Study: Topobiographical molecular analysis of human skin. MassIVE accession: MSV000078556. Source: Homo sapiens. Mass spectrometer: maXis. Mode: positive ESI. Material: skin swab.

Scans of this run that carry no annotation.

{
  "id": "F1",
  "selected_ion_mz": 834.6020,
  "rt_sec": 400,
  "productMz": [817.589, 818.594, 819.591, 315.290, 177.110, 183.211, 133.086, 635.382, 737.495, 143.083, 271.263, 485.326, 801.575, 738.510, 793.255, 155.000, 398.251, 183.103],
  "height": [100.0, 79.0, 29.0, 28.4, 26.8, 25.3, 24.7, 23.7, 22.6, 22.1, 19.5, 19.0, 16.3, 15.8, 15.8, 14.2, 14.2, 13.7]
}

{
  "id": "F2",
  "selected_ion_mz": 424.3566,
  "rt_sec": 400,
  "productMz": [407.336, 239.148, 133.085, 408.338, 177.111, 257.245, 409.341, 221.140, 301.273, 363.305, 240.149, 421.350, 424.359, 199.129, 213.219, 134.091, 422.356, 302.279],
  "height": [100.0, 40.5, 39.1, 26.9, 18.9, 14.6, 9.5, 6.7, 5.1, 4.8, 4.5, 4.5, 4.3, 4.2, 4.0, 3.5, 3.5, 3.4]
}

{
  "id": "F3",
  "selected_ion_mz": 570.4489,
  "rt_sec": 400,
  "productMz": [553.429, 554.431, 371.228, 221.138, 177.112, 555.434, 315.285, 133.085, 283.175, 372.229, 297.238, 127.145, 271.259, 327.199, 466.379, 183.212, 222.143, 310.200],
  "height": [100.0, 46.0, 35.3, 17.8, 17.5, 11.9, 10.4, 9.9, 6.8, 6.8, 6.5, 6.3, 5.5, 5.2, 4.8, 4.7, 3.9, 3.8]
}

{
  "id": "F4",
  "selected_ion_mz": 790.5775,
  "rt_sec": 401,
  "productMz": [790.589, 773.562, 774.567, 133.085, 591.362, 177.113, 221.137, 315.289, 178.117, 593.354, 265.164, 597.456, 271.263, 447.278, 601.318, 263.147, 787.489, 165.069],
  "height": [100.0, 11.4, 4.4, 3.1, 1.7, 1.7, 1.5, 1.0, 1.0, 1.0, 0.9, 0.9, 0.8, 0.8, 0.7, 0.7, 0.7, 0.7]
}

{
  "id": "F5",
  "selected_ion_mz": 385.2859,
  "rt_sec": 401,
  "productMz": [385.292, 177.111, 133.086, 144.078, 334.719, 366.300, 299.172, 369.302, 129.052, 256.080, 207.049, 351.712, 102.069, 143.035, 226.173, 199.131, 261.238, 263.079],
  "height": [100.0, 4.0, 2.9, 2.1, 2.1, 2.1, 2.1, 2.0, 1.9, 1.9, 1.9, 1.9, 1.8, 1.8, 1.7, 1.6, 1.6, 1.6]
}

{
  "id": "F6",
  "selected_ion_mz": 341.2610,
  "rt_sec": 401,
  "productMz": [163.075, 341.266, 105.033, 133.090, 91.056, 126.041, 164.079, 331.186, 202.150, 183.114, 330.694, 155.035, 155.109, 161.092, 162.979, 228.184, 318.200, 105.078],
  "height": [100.0, 89.9, 44.9, 5.6, 5.2, 5.2, 5.1, 5.1, 4.9, 4.7, 4.5, 4.2, 4.2, 4.2, 4.2, 4.2, 4.2, 4.0]
}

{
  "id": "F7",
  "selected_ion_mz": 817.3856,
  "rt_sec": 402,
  "productMz": [177.092, 105.032, 441.211, 201.111, 545.234, 399.175, 111.046, 599.283, 178.092, 695.358, 423.194, 377.197, 813.444, 273.169, 241.104, 477.239, 183.102, 255.157],
  "height": [100.0, 50.7, 50.4, 47.5, 42.0, 30.4, 27.9, 25.7, 24.3, 24.3, 23.5, 22.8, 22.1, 20.3, 18.8, 17.8, 17.4, 16.3]
}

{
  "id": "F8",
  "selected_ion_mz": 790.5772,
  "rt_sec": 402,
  "productMz": [790.589, 773.563, 133.086, 401.215, 377.194, 774.572, 177.090, 467.373, 577.287, 221.135, 601.320, 125.094, 777.406, 111.042, 223.160, 313.272, 775.561, 184.210],
  "height": [100.0, 10.0, 6.1, 4.4, 4.1, 4.1, 3.9, 3.8, 3.8, 3.3, 3.2, 2.6, 2.4, 2.3, 2.2, 2.1, 2.0, 1.9]
}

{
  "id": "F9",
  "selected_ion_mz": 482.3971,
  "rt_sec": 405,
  "productMz": [465.377, 283.175, 482.404, 466.381, 133.085, 177.112, 284.178, 315.288, 467.385, 285.176, 239.145, 183.212, 221.139, 265.160, 271.263, 450.786, 178.114, 227.236],
  "height": [100.0, 72.0, 35.7, 32.9, 17.5, 14.2, 9.1, 6.5, 4.5, 4.5, 4.1, 4.0, 4.0, 4.0, 3.4, 2.9, 2.9, 2.8]
}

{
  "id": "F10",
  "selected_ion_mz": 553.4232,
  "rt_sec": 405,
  "productMz": [371.226, 133.086, 177.112, 221.137, 265.163, 127.147, 271.262, 327.200, 283.178, 315.287, 183.211, 372.227, 284.176, 161.116, 239.147, 227.237, 465.371, 309.185],
  "height": [100.0, 80.1, 69.8, 35.7, 29.6, 28.0, 22.7, 21.6, 21.1, 21.1, 17.2, 13.3, 12.5, 10.8, 10.8, 10.2, 9.7, 8.9]
}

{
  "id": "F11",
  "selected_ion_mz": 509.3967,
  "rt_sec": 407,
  "productMz": [327.200, 133.085, 177.112, 221.137, 183.211, 328.207, 239.148, 283.176, 227.234, 271.260, 127.150, 315.287, 195.117, 377.330, 507.326, 465.379, 463.337, 99.042],
  "height": [100.0, 53.1, 32.5, 16.2, 15.2, 14.4, 12.4, 11.0, 10.7, 10.7, 9.1, 8.9, 7.5, 6.9, 6.9, 6.1, 5.7, 5.5]
}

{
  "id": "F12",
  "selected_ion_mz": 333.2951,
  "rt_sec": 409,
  "productMz": [149.060, 151.095, 133.086, 105.032, 150.063, 106.035, 152.096, 236.096, 326.208, 141.163, 151.062, 195.123, 123.077, 127.152, 134.089, 177.163, 250.259, 302.676],
  "height": [100.0, 82.6, 45.0, 28.4, 23.4, 10.7, 9.9, 6.5, 6.5, 6.2, 5.7, 5.7, 5.5, 5.5, 5.5, 5.5, 5.5, 5.5]
}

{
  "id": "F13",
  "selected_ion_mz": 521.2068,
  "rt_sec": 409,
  "productMz": [521.212, 105.033, 311.256, 178.093, 519.335, 387.215, 190.096, 221.139, 277.148, 177.111, 321.214, 366.140, 321.172, 480.465, 507.263, 107.086, 191.130, 330.191],
  "height": [100.0, 13.5, 11.8, 10.8, 9.8, 9.2, 8.2, 7.3, 7.1, 6.7, 6.1, 6.1, 5.9, 5.5, 5.5, 5.1, 5.1, 5.1]
}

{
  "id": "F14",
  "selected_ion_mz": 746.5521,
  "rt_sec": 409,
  "productMz": [746.560, 729.532, 730.538, 547.328, 315.287, 133.086, 359.322, 271.262, 359.220, 183.219, 465.375, 265.160, 730.429, 223.153, 469.339, 685.518, 743.401, 442.261],
  "height": [100.0, 14.5, 5.2, 3.6, 3.1, 2.9, 2.4, 2.2, 2.2, 2.2, 2.2, 2.0, 2.0, 1.9, 1.9, 1.9, 1.8, 1.8]
}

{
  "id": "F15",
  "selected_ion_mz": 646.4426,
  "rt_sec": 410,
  "productMz": [466.387, 628.439, 484.397, 467.390, 138.091, 629.439, 337.105, 94.065, 485.392, 120.079, 468.391, 221.137, 644.501, 343.159, 448.372, 486.395, 364.917, 626.444],
  "height": [100.0, 38.7, 28.4, 25.3, 19.3, 16.4, 14.0, 12.4, 11.3, 10.4, 10.2, 9.1, 9.1, 8.9, 8.0, 7.8, 7.6, 7.1]
}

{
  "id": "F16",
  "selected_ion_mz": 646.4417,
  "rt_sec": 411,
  "productMz": [466.387, 628.438, 467.390, 484.395, 337.103, 138.091, 485.403, 630.451, 468.399, 105.034, 629.441, 646.438, 133.087, 366.144, 105.072, 644.491, 163.076, 467.338],
  "height": [100.0, 51.5, 51.0, 30.7, 23.7, 22.8, 20.3, 18.7, 16.2, 15.8, 14.1, 14.1, 13.7, 13.3, 12.5, 12.5, 11.6, 11.6]
}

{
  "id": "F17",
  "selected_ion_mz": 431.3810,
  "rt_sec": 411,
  "productMz": [413.375, 395.366, 396.370, 429.338, 411.366, 414.378, 431.378, 177.114, 283.246, 233.123, 161.134, 135.081, 325.288, 329.274, 123.081, 213.166, 224.127, 92.055],
  "height": [100.0, 18.5, 18.5, 17.9, 16.8, 15.4, 12.7, 11.3, 10.5, 9.4, 8.8, 8.0, 7.7, 7.7, 7.4, 7.4, 7.4, 7.2]
}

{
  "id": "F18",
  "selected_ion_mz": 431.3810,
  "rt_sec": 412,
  "productMz": [413.378, 395.365, 414.379, 396.368, 431.384, 429.323, 147.116, 393.349, 411.354, 412.372, 247.246, 429.369, 371.375, 159.116, 133.086, 152.162, 130.079, 136.123],
  "height": [100.0, 50.4, 39.3, 27.9, 25.4, 22.8, 21.7, 19.5, 18.0, 16.9, 15.4, 15.4, 15.1, 13.6, 12.9, 12.5, 10.3, 10.3]
}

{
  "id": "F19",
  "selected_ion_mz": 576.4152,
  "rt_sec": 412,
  "productMz": [576.416, 413.376, 414.381, 337.103, 395.368, 396.363, 503.388, 365.136, 255.160, 145.099, 373.232, 221.141, 574.889, 100.122, 573.466, 155.092, 105.032, 151.076],
  "height": [100.0, 33.0, 8.1, 7.3, 6.7, 6.2, 6.0, 4.4, 3.3, 3.1, 3.0, 2.8, 2.8, 2.7, 2.7, 2.6, 2.5, 2.5]
}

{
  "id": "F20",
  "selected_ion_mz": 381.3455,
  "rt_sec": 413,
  "productMz": [381.350, 133.101, 145.100, 131.086, 147.118, 199.145, 261.258, 119.086, 173.134, 91.052, 109.100, 233.226, 242.196, 179.175, 275.272, 201.163, 95.085, 159.116],
  "height": [100.0, 16.6, 14.8, 12.0, 10.2, 8.3, 7.0, 6.3, 6.2, 5.7, 5.7, 5.3, 5.3, 5.1, 5.0, 4.9, 4.6, 4.6]
}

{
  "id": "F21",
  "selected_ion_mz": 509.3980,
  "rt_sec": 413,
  "productMz": [327.199, 133.084, 509.402, 177.110, 221.139, 183.207, 315.291, 111.115, 328.205, 239.148, 283.175, 465.369, 245.137, 265.156, 329.208, 195.121, 125.134, 233.090],
  "height": [100.0, 71.7, 65.1, 54.1, 41.4, 26.7, 24.8, 17.3, 16.0, 13.4, 13.4, 12.7, 11.7, 11.1, 10.1, 9.8, 9.1, 8.8]
}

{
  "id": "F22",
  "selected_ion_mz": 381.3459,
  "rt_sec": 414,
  "productMz": [381.351, 145.101, 133.101, 159.117, 119.085, 147.116, 187.147, 255.213, 201.165, 271.239, 173.131, 105.070, 135.115, 256.207, 261.254, 275.275, 195.120, 189.165],
  "height": [100.0, 14.9, 12.8, 10.4, 7.9, 7.4, 7.1, 6.5, 6.3, 6.2, 5.6, 5.3, 5.2, 5.1, 4.9, 4.8, 4.6, 4.5]
}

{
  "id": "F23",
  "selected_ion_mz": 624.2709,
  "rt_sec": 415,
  "productMz": [163.075, 105.032, 164.079, 369.130, 221.116, 435.320, 337.102, 165.080, 312.255, 106.035, 239.136, 621.389, 417.304, 427.178, 427.356, 370.131, 622.026, 107.084],
  "height": [100.0, 30.0, 16.8, 15.3, 12.6, 11.6, 7.0, 6.2, 6.2, 5.9, 5.9, 5.7, 5.5, 4.9, 4.9, 4.5, 4.5, 4.3]
}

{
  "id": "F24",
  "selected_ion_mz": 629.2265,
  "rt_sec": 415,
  "productMz": [629.235, 261.108, 337.104, 164.076, 338.097, 400.360, 410.353, 612.453, 627.373, 163.076, 325.194, 579.895, 435.323, 383.235, 177.105, 124.082, 311.255, 167.106],
  "height": [100.0, 5.7, 4.9, 4.2, 3.7, 3.7, 3.5, 3.2, 3.1, 3.1, 3.1, 3.0, 2.9, 2.8, 2.7, 2.6, 2.6, 2.5]
}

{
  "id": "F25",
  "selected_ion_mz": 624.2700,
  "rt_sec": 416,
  "productMz": [163.074, 445.366, 105.033, 427.355, 164.078, 337.103, 221.117, 106.036, 338.105, 428.362, 369.135, 311.256, 147.113, 446.373, 427.174, 222.118, 399.360, 620.436],
  "height": [100.0, 35.9, 30.8, 27.6, 24.7, 21.1, 17.4, 14.4, 12.0, 11.8, 10.8, 9.3, 8.7, 8.5, 8.3, 6.9, 6.9, 6.7]
}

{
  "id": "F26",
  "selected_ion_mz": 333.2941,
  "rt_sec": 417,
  "productMz": [149.059, 105.032, 151.096, 150.061, 133.083, 127.145, 137.131, 250.065, 261.180, 262.128, 291.224, 202.122, 317.246, 217.125, 247.074, 277.144, 317.165, 198.027],
  "height": [100.0, 40.7, 37.1, 24.0, 9.0, 7.4, 6.6, 6.6, 6.6, 6.6, 6.4, 6.1, 6.1, 5.9, 5.9, 5.9, 5.9, 5.6]
}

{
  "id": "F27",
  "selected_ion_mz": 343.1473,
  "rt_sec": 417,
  "productMz": [163.075, 105.034, 164.076, 273.256, 307.263, 185.023, 176.970, 109.099, 249.264, 251.201, 242.078, 291.169, 106.035, 147.120, 149.158, 157.104, 165.078, 251.239],
  "height": [100.0, 40.2, 18.3, 9.8, 6.7, 5.6, 4.9, 4.5, 4.5, 4.5, 4.3, 4.3, 4.2, 4.2, 4.2, 4.2, 4.2, 4.2]
}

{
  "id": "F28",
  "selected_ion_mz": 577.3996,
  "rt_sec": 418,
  "productMz": [397.345, 575.411, 398.350, 415.353, 399.356, 395.368, 337.103, 365.138, 175.112, 107.046, 225.167, 147.079, 145.097, 157.100, 109.100, 95.085, 416.364, 575.510],
  "height": [100.0, 58.3, 28.2, 14.2, 7.7, 6.0, 5.9, 5.2, 5.0, 4.6, 4.5, 4.3, 4.2, 4.2, 3.7, 3.3, 3.3, 3.1]
}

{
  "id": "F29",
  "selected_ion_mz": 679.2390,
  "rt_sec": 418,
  "productMz": [365.134, 337.103, 366.139, 338.107, 269.193, 368.142, 493.346, 677.434, 255.168, 438.342, 675.451, 153.102, 121.041, 154.090, 468.349, 484.401, 98.101, 155.118],
  "height": [100.0, 40.9, 24.6, 7.2, 5.4, 4.6, 4.6, 4.4, 3.8, 3.8, 3.8, 3.7, 3.5, 3.5, 3.5, 3.4, 3.3, 3.3]
}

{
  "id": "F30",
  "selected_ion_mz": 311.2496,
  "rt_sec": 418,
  "productMz": [293.244, 229.216, 149.129, 139.113, 294.249, 293.280, 110.073, 250.068, 303.179, 149.062, 209.192, 285.179, 91.051, 95.086, 172.101, 178.165, 280.008, 137.141],
  "height": [100.0, 92.9, 69.6, 62.5, 60.7, 51.8, 50.0, 48.2, 48.2, 46.4, 46.4, 46.4, 44.6, 44.6, 44.6, 44.6, 44.6, 42.9]
}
